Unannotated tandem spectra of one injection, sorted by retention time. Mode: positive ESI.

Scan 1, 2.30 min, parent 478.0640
164.057=15; 184.971=16; 204.995=21; 212.064=15; 218.984=14; 243.023=14; 251.023=18; 254.014=16; 276.050=33; 278.085=16; 287.067=20; 315.061=20; 318.074=61; 319.038=21; 323.101=40; 336.084=16; 342.116=26; 348.086=17; 362.107=22; 394.088=14; 402.986=19; 404.072=15; 414.072=14; 440.522=100; 444.136=20; 446.174=40; 461.054=15; 470.032=39

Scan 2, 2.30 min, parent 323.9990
114.991=18; 132.999=14; 181.974=24; 181.983=55; 182.971=16; 207.991=69; 209.987=21; 211.054=12; 212.020=16; 235.003=91; 236.009=12; 236.056=16; 237.984=22; 241.042=12; 250.013=17; 254.020=16; 262.017=14; 263.067=31; 264.008=18; 276.060=23; 277.064=20; 287.011=12; 289.049=12; 289.072=15; 306.005=100; 307.012=11; 309.074=14; 309.153=20

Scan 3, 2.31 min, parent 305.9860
85.029=10; 136.061=100; 180.970=6; 182.987=5; 198.980=4; 226.974=4; 287.062=10

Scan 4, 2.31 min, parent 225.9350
169.019=100; 170.021=6; 183.930=5; 187.028=31; 210.045=24; 211.029=5

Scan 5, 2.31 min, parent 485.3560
102.091=5; 103.095=3; 111.034=5; 128.110=2; 180.080=8; 184.168=5; 225.967=2; 249.990=4; 281.023=2; 302.196=16; 307.255=2; 312.065=2; 328.083=2; 336.026=2; 344.082=4; 345.022=5; 352.016=7; 369.964=2; 395.936=6; 406.043=3; 421.040=3; 424.314=3; 425.057=7; 443.093=2; 452.147=5; 458.179=2; 469.180=2; 485.357=100

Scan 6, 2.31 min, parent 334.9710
55.053=6; 85.065=17; 188.086=7; 214.071=6; 220.103=19; 220.119=100; 221.115=7; 221.126=8; 238.064=5; 248.050=7; 252.985=6; 289.028=5; 293.018=13; 296.011=15; 297.074=7; 298.041=6; 298.072=5; 299.034=8; 302.070=6; 311.113=4; 316.054=8; 317.069=6; 317.095=5; 318.064=15; 319.025=6; 319.054=6; 320.083=12; 321.032=6

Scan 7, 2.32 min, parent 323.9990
123.961=20; 124.999=24; 138.022=27; 152.060=27; 153.023=38; 153.071=23; 158.079=29; 165.016=31; 176.110=21; 197.972=19; 204.025=21; 207.994=37; 219.073=38; 222.038=20; 223.032=61; 226.959=59; 261.040=23; 264.085=19; 268.947=100; 273.045=19; 273.077=26; 280.078=43; 285.043=20; 291.051=21; 291.085=25; 308.032=23; 309.151=29; 319.846=29

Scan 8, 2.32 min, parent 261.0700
120.044=76; 128.069=26; 132.154=26; 135.051=26; 145.030=61; 151.039=32; 173.068=38; 174.008=39; 187.123=27; 188.103=29; 189.991=37; 192.051=94; 204.951=39; 206.069=42; 206.085=27; 215.054=39; 215.116=72; 218.005=35; 223.021=57; 227.106=36; 232.083=33; 233.065=84; 233.092=27; 234.065=86; 234.081=100; 243.112=95; 245.123=31; 246.078=36

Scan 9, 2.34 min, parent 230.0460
86.101=6; 95.050=10; 123.012=6; 124.075=19; 133.048=9; 139.062=9; 146.983=7; 152.071=54; 153.019=6; 160.916=13; 168.047=14; 180.068=8; 184.053=7; 184.096=100; 185.046=45; 185.066=9; 185.097=18; 187.042=10; 187.061=33; 188.060=6; 189.012=6; 197.013=17; 206.081=9; 212.092=19; 213.057=9; 214.064=7; 215.025=13; 216.045=17

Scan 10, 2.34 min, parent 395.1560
95.048=9; 180.019=15; 223.061=29; 225.025=17; 236.086=16; 250.106=38; 252.004=18; 262.141=12; 268.072=11; 278.093=15; 278.106=26; 279.111=11; 280.118=19; 281.052=9; 293.099=11; 295.123=9; 305.073=14; 321.019=13; 331.052=17; 336.062=12; 349.123=11; 366.964=10; 377.173=100; 378.174=24; 379.184=34; 380.172=10; 381.019=16; 381.071=36

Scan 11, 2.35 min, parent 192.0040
123.067=4; 135.030=6; 148.051=100; 149.058=8; 151.060=6; 153.044=5; 155.028=5; 166.061=21; 176.045=25; 177.048=5

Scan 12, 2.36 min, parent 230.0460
96.041=23; 142.954=27; 153.015=24; 160.083=24; 170.978=24; 171.061=27; 173.058=34; 178.053=26; 182.998=21; 184.094=22; 185.040=30; 187.059=100; 187.079=46; 187.090=29; 187.115=22; 188.059=26; 192.976=25; 195.063=36; 197.000=21; 197.015=86; 198.075=30; 211.024=37; 211.044=28; 212.036=47; 214.063=31; 214.088=23; 215.025=24; 215.059=31

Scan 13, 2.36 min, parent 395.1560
136.070=10; 178.082=12; 204.125=9; 208.063=8; 220.124=9; 236.094=16; 250.108=35; 262.111=11; 266.106=12; 268.073=9; 278.099=22; 280.113=38; 297.138=25; 305.025=15; 322.907=13; 334.943=9; 335.152=14; 335.164=10; 349.065=12; 350.081=8; 360.021=11; 371.197=16; 377.170=100; 378.166=10; 378.181=20; 379.149=11; 379.184=32; 379.205=16

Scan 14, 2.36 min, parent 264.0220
110.958=29; 128.071=36; 136.060=30; 145.029=91; 145.040=48; 181.956=26; 192.043=78; 200.046=30; 204.073=29; 206.067=38; 214.077=32; 217.068=29; 222.020=41; 223.020=43; 223.055=45; 224.021=56; 224.038=25; 224.198=26; 225.029=55; 225.963=51; 226.008=26; 226.032=46; 227.022=26; 236.068=34; 246.080=100; 246.102=29; 248.086=29; 249.087=76

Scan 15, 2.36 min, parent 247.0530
69.073=42; 84.084=31; 134.065=30; 142.062=29; 152.060=50; 162.983=36; 165.011=100; 166.955=43; 168.949=33; 172.032=55; 185.039=71; 185.077=35; 188.902=46; 189.007=30; 201.084=37; 202.012=38; 204.057=26; 205.973=51; 206.920=28; 207.977=62; 208.020=31; 209.002=72; 209.034=43; 220.952=26; 229.017=32; 229.032=29; 229.049=27; 229.097=30

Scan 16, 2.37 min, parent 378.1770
72.079=10; 72.085=7; 74.023=25; 75.025=13; 86.097=40; 111.083=6; 130.052=6; 148.045=5; 149.024=21; 162.956=7; 166.054=100; 167.054=7; 185.165=40; 206.097=14; 206.109=14; 215.139=20; 216.027=8; 246.141=7; 279.140=38; 281.117=7; 314.219=5; 345.019=8; 346.098=5; 361.028=5

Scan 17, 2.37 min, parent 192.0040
80.053=8; 109.946=4; 123.066=10; 135.041=4; 146.060=20; 147.058=4; 148.050=7; 148.074=4; 151.073=16; 152.063=8; 153.010=6; 153.047=11; 153.065=14; 154.050=100; 155.030=6; 155.054=5; 163.170=8; 165.022=4; 165.031=8; 166.090=10; 171.047=8; 174.061=11; 175.037=7; 177.043=8; 177.995=4; 178.079=11

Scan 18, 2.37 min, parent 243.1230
86.030=18; 102.059=35; 102.092=42; 123.119=24; 125.999=14; 128.071=48; 129.068=22; 132.961=14; 160.965=14; 163.992=15; 174.057=16; 175.062=19; 181.042=17; 182.994=32; 183.026=33; 185.009=14; 186.098=14; 188.086=29; 195.012=22; 197.014=26; 198.032=26; 203.001=16; 218.068=19; 227.047=25; 228.036=29; 228.050=14; 229.032=23; 243.125=100

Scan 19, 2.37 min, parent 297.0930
81.047=12; 86.989=6; 122.072=64; 123.078=15; 131.058=7; 136.038=7; 139.098=100; 147.060=8; 155.069=5; 167.094=34; 198.024=6; 204.110=7; 235.025=8; 240.084=5; 242.019=20; 252.085=6; 255.039=25; 255.111=8; 256.039=17; 259.024=8; 263.044=6; 266.103=58; 266.237=5; 267.126=10; 280.119=17; 281.051=8; 282.050=7; 283.073=5

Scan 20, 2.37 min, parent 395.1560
198.032=21; 204.087=20; 222.100=17; 230.103=19; 236.078=13; 236.093=53; 242.025=100; 243.029=17; 250.105=43; 262.135=13; 278.093=22; 278.110=18; 280.116=58; 280.130=18; 297.142=29; 309.034=14; 319.128=13; 335.163=20; 338.168=16; 354.194=26; 361.175=23; 377.049=16; 377.169=92; 378.059=18; 378.085=13; 378.172=23; 379.182=58; 379.203=25

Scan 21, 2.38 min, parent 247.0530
81.058=13; 98.060=12; 117.920=12; 121.050=11; 130.049=11; 136.060=24; 144.069=15; 162.939=17; 163.987=11; 164.982=14; 164.994=11; 180.980=100; 189.019=13; 189.146=15; 191.082=12; 192.069=17; 205.042=12; 206.021=15; 206.915=15; 208.976=50; 208.997=20; 209.030=13; 210.039=16; 210.060=16; 218.068=11; 231.055=24; 231.082=12; 232.093=17

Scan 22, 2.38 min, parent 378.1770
86.096=9; 121.019=7; 136.060=11; 166.053=19; 180.025=13; 185.150=14; 188.974=8; 206.090=15; 206.105=70; 216.084=7; 224.012=24; 225.024=9; 228.048=15; 242.022=11; 242.048=7; 279.134=12; 287.062=8; 289.070=10; 320.081=8; 331.047=31; 332.058=9; 333.064=100; 334.066=27; 335.163=7; 361.016=16; 361.094=7; 362.175=9; 378.182=12

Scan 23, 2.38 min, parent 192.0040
99.043=6; 109.015=5; 146.061=7; 151.061=8; 152.003=6; 152.030=5; 152.062=6; 154.050=100; 155.051=4; 167.076=7; 168.065=4; 174.055=9; 175.063=8; 176.055=9; 178.046=10

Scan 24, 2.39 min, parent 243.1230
62.063=17; 102.081=70; 102.092=100; 126.069=49; 148.080=20; 155.005=24; 156.023=22; 163.975=23; 172.029=80; 172.070=20; 176.043=17; 180.024=17; 184.056=22; 194.039=19; 196.012=23; 198.030=60; 198.044=40; 200.091=72; 203.029=34; 203.063=20; 208.101=92; 209.028=19; 216.068=51; 216.099=26; 218.067=45; 226.088=17; 226.110=24; 228.084=19

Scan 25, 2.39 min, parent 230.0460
94.075=20; 102.999=9; 119.030=9; 144.104=9; 150.054=12; 160.991=16; 173.921=12; 184.058=14; 187.042=17; 187.062=13; 187.083=7; 187.998=7; 189.019=13; 190.082=16; 191.031=12; 193.007=21; 194.030=10; 194.048=8; 196.014=15; 197.004=15; 197.073=16; 204.068=8; 206.078=10; 211.049=11; 213.057=12; 214.037=16; 215.055=11; 215.082=100

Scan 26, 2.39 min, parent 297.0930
81.044=19; 82.045=12; 122.070=41; 131.051=14; 137.043=8; 139.099=100; 145.008=9; 167.001=10; 167.086=21; 167.101=9; 168.098=8; 200.049=8; 210.989=12; 215.049=9; 222.080=14; 227.013=11; 232.042=8; 234.115=17; 238.031=12; 253.046=11; 256.004=21; 256.037=13; 261.057=9; 266.102=73; 267.126=10; 278.091=10; 279.069=10; 280.123=8

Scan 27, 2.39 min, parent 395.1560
192.068=11; 221.120=8; 222.097=9; 224.010=8; 236.091=11; 242.023=37; 250.107=42; 266.103=11; 278.094=32; 278.110=13; 279.106=8; 280.114=10; 280.127=17; 293.119=14; 297.144=11; 310.083=7; 319.132=12; 335.150=7; 337.045=8; 337.132=12; 341.832=11; 348.147=9; 352.156=9; 354.184=17; 377.053=39; 377.170=100; 378.169=16; 379.182=23

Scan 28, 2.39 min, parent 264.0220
136.064=14; 149.091=13; 150.039=16; 151.034=13; 160.074=10; 180.024=53; 180.978=8; 182.897=8; 187.023=14; 190.051=9; 192.056=10; 199.114=12; 200.012=8; 206.048=9; 206.070=9; 219.075=8; 222.024=36; 222.063=11; 223.021=21; 224.014=100; 224.045=9; 224.118=9; 225.032=9; 226.016=14; 226.931=10; 245.039=9; 246.050=19; 247.051=10

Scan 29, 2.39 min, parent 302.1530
86.062=8; 102.091=100; 123.122=23; 124.125=17; 162.194=11; 184.161=25; 202.109=30; 203.991=10; 205.003=8; 206.026=9; 238.107=8; 240.048=8; 241.144=11; 243.109=21; 244.111=18; 257.006=7; 258.999=13; 261.005=7; 261.031=9; 261.930=7; 262.000=30; 263.999=8; 265.005=8; 265.027=9; 269.001=12; 273.996=11; 287.069=8; 302.150=47

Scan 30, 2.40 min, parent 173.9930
78.032=7; 106.090=9; 107.051=11; 122.059=18; 132.044=14; 132.052=4; 133.052=6; 134.046=13; 134.057=6; 136.062=100; 148.074=14; 149.091=5; 150.056=6; 155.966=7; 158.068=17

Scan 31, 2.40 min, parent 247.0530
124.963=28; 129.073=25; 136.065=51; 147.073=26; 164.022=41; 165.085=34; 166.926=36; 173.076=37; 190.065=32; 190.094=30; 192.067=43; 200.086=35; 203.055=43; 204.032=25; 206.922=39; 207.012=28; 207.985=36; 210.062=37; 218.055=64; 218.066=41; 218.111=41; 219.072=31; 230.969=25; 232.040=44; 232.095=33; 232.984=33; 244.044=26; 247.051=100

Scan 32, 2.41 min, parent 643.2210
136.062=12; 199.019=18; 211.016=18; 220.043=12; 225.034=29; 232.039=13; 246.063=12; 253.029=29; 254.032=10; 274.052=89; 290.068=11; 292.061=12; 306.079=14; 334.072=37; 360.086=11; 390.096=10; 394.093=99; 413.148=18; 420.111=28; 424.144=12; 431.090=16; 436.107=12; 448.107=100; 449.108=12; 450.117=11; 469.126=12; 582.171=14; 584.152=12

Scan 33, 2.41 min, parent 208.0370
148.078=4; 164.033=8; 165.042=21; 178.049=51; 179.057=9; 191.034=5; 192.063=10; 193.074=100; 194.071=4

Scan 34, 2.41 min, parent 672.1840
136.064=38; 246.060=27; 248.011=23; 249.990=18; 250.005=21; 262.011=19; 277.997=48; 278.977=30; 289.995=36; 291.001=27; 293.013=18; 303.006=28; 305.018=19; 322.023=53; 353.030=20; 367.042=57; 406.000=21; 453.040=93; 464.051=22; 478.060=26; 480.030=31; 481.034=100; 483.029=35; 497.030=31; 523.033=28; 629.094=23; 655.086=22; 656.088=40

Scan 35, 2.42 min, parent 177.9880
110.036=6; 122.060=5; 132.046=10; 135.067=10; 136.067=5; 153.075=5; 162.076=100; 163.048=5; 163.059=28; 163.083=7

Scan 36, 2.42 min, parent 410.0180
137.021=10; 166.072=100; 169.049=20; 191.994=31; 199.097=14; 216.089=21; 239.048=70; 244.077=10; 246.101=32; 250.003=17; 262.003=10; 274.052=36; 275.023=15; 278.065=13; 278.131=16; 280.140=13; 281.082=9; 296.200=24; 322.023=39; 324.030=11; 328.973=12; 335.029=11; 364.022=15; 370.185=11; 371.109=11; 377.010=13; 394.170=10; 395.185=18

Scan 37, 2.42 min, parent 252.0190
136.061=39; 137.066=4; 148.062=13; 162.077=100; 163.081=9; 188.056=27; 192.052=45; 193.052=4; 206.068=22; 213.032=4; 234.062=32

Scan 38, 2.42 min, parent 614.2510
149.103=8; 234.065=10; 239.063=9; 280.963=15; 288.056=8; 302.104=100; 321.029=8; 338.049=12; 378.143=15; 395.175=10; 403.008=13; 445.533=8; 451.114=23; 457.063=29; 462.981=24; 472.125=14; 484.208=9; 488.536=10; 488.711=14; 525.156=9; 526.891=8; 527.077=8; 528.323=9; 543.474=10; 546.124=8; 554.200=10; 567.134=10; 597.171=14

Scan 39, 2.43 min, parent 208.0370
102.032=7; 137.157=5; 148.042=5; 148.081=7; 165.041=31; 167.030=6; 167.929=9; 168.024=4; 169.010=9; 171.018=6; 178.048=40; 179.054=8; 180.099=5; 187.017=4; 191.030=26; 192.032=10; 192.063=14; 193.073=100; 194.072=7; 195.054=5

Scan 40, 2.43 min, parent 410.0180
152.055=44; 164.063=11; 166.070=100; 167.068=19; 187.008=13; 197.975=11; 217.092=21; 228.089=11; 236.115=41; 242.089=19; 246.100=17; 252.041=13; 252.107=12; 266.065=12; 266.101=11; 277.146=13; 278.123=37; 280.142=25; 295.993=12; 297.089=16; 304.991=23; 317.079=14; 324.022=16; 327.207=18; 345.018=17; 346.024=14; 350.886=11; 368.244=13

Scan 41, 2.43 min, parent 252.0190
121.049=4; 136.061=46; 137.060=4; 148.060=14; 162.078=100; 163.083=9; 188.057=28; 192.051=50; 193.055=7; 205.072=6; 206.065=18; 206.107=5; 216.048=6; 234.061=37

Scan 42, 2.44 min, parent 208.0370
122.951=11; 123.047=10; 125.026=10; 126.945=10; 137.047=13; 148.091=9; 151.018=16; 152.015=9; 153.998=10; 164.051=11; 165.012=12; 165.042=35; 166.957=12; 167.025=29; 168.000=20; 168.035=19; 168.102=17; 169.005=52; 171.018=33; 171.030=16; 178.051=59; 179.064=9; 181.063=21; 191.033=97; 192.062=21; 193.045=21; 193.074=100; 194.080=22

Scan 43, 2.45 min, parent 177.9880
80.055=12; 94.038=6; 96.963=29; 98.963=26; 109.036=7; 110.039=10; 114.974=6; 119.035=10; 119.047=6; 134.041=8; 134.062=12; 135.060=14; 136.051=10; 136.062=41; 137.064=6; 137.086=13; 137.991=15; 139.987=81; 150.074=10; 152.071=69; 153.076=14; 160.055=11; 162.054=17; 162.076=100; 163.060=22; 163.082=28; 166.048=11; 167.059=8

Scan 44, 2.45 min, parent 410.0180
150.010=9; 166.069=36; 177.062=10; 204.085=14; 211.010=10; 236.114=100; 237.116=17; 246.092=17; 264.119=10; 266.103=12; 277.943=9; 278.121=36; 292.016=8; 310.184=11; 321.020=8; 326.096=18; 327.210=18; 328.970=9; 335.028=7; 341.084=7; 345.003=18; 346.031=9; 346.071=13; 348.098=7; 353.236=18; 366.168=9; 368.231=8; 377.010=13

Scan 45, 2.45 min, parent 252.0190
136.043=34; 136.062=89; 146.060=35; 148.062=17; 148.076=27; 162.076=100; 163.080=30; 181.103=22; 188.060=24; 192.053=88; 193.064=22; 195.040=20; 195.112=23; 205.071=27; 206.047=29; 206.072=29; 207.074=51; 210.046=25; 210.075=20; 211.018=56; 212.043=31; 212.993=18; 213.003=18; 234.038=28; 234.058=55; 236.091=73; 236.100=25; 237.061=38

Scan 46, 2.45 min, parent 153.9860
93.004=6; 108.019=6; 108.043=9; 114.999=5; 120.012=21; 125.043=6; 135.030=100; 135.136=7; 136.013=49; 136.037=18; 137.039=4; 138.017=24; 151.033=8

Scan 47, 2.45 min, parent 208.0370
126.947=27; 143.024=26; 150.038=16; 151.043=13; 153.054=11; 166.093=21; 167.022=20; 168.022=15; 168.034=11; 168.071=14; 169.004=16; 169.017=16; 170.034=19; 171.026=47; 178.049=28; 180.059=19; 185.037=13; 189.016=16; 189.052=17; 189.068=11; 190.059=13; 191.032=100; 192.031=16; 192.062=17; 192.085=21; 192.097=23; 193.077=58; 194.074=16

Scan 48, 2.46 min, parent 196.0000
106.991=11; 107.051=4; 107.065=14; 113.963=8; 116.976=9; 124.042=6; 133.048=9; 134.053=5; 134.066=5; 135.051=5; 137.015=7; 138.016=5; 141.104=10; 149.071=8; 152.070=9; 152.109=7; 154.048=7; 155.027=4; 156.055=6; 158.000=6; 169.134=15; 177.063=13; 178.067=4; 179.048=8; 180.066=100; 181.056=7; 181.069=13

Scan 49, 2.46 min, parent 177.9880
95.974=6; 96.961=12; 98.961=16; 106.064=9; 107.051=6; 107.062=12; 124.039=30; 134.059=12; 135.058=17; 135.070=11; 135.898=6; 136.058=25; 137.988=13; 138.058=29; 139.979=14; 139.990=9; 140.028=5; 144.182=5; 149.069=6; 150.067=10; 151.062=5; 152.071=100; 153.077=12; 161.046=12; 162.076=73; 163.057=12; 163.069=5; 163.080=16

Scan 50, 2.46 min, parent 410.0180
136.068=23; 137.021=23; 154.011=18; 166.074=79; 167.075=23; 217.081=19; 218.067=20; 236.118=100; 272.981=29; 278.121=45; 282.145=17; 294.087=31; 299.097=26; 306.067=23; 323.165=52; 328.977=19; 339.151=17; 345.017=21; 346.021=17; 347.165=22; 349.129=19; 349.158=18; 366.146=30; 368.237=33; 369.226=18; 392.045=18; 395.061=31; 396.097=23

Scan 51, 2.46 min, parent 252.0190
117.069=36; 124.072=25; 136.063=38; 162.075=57; 167.073=30; 169.044=35; 188.071=58; 192.047=45; 194.085=100; 196.020=31; 206.107=82; 210.034=54; 211.018=84; 211.068=30; 212.008=54; 214.018=25; 216.024=30; 218.004=36; 220.056=33; 233.031=34; 233.056=27; 233.161=28; 236.004=31; 236.055=27; 236.092=30; 237.098=27; 238.065=65; 238.111=39

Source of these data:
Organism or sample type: Lecanicillium psalliotae
Mass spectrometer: Xevo TQ MS
Strain: H35
Medium: oats
Dataset: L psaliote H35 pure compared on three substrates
